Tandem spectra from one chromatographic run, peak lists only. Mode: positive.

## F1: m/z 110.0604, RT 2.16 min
MAJOR (above 25% of base peak): m/z 108.0448, 110.0599

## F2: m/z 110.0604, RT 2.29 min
MINOR (below 25%): m/z 108.0479
MAJOR (above 25% of base peak): m/z 110.0608

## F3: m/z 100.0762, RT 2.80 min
MAJOR (above 25% of base peak): m/z 100.0764

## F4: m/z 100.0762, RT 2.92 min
MINOR (below 25%): m/z 100.3709
MAJOR (above 25% of base peak): m/z 100.0853

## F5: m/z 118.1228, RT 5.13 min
MAJOR (above 25% of base peak): m/z 117.0582

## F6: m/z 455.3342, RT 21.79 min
MINOR (below 25%): m/z 135.0620, 187.0364, 199.0927
MAJOR (above 25% of base peak): m/z 114.0913, 455.3362

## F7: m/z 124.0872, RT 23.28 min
MAJOR (above 25% of base peak): m/z 124.0872

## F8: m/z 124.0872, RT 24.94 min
MAJOR (above 25% of base peak): m/z 116.8437

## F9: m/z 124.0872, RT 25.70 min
MAJOR (above 25% of base peak): m/z 124.0848

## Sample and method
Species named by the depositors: Environmental
Mass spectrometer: Agilent 6545 LC/Q-TOF
Treatment: MycophenolateMofetil
Medium: GAM medium
Project: Drug metabolism by the human gut microbiome
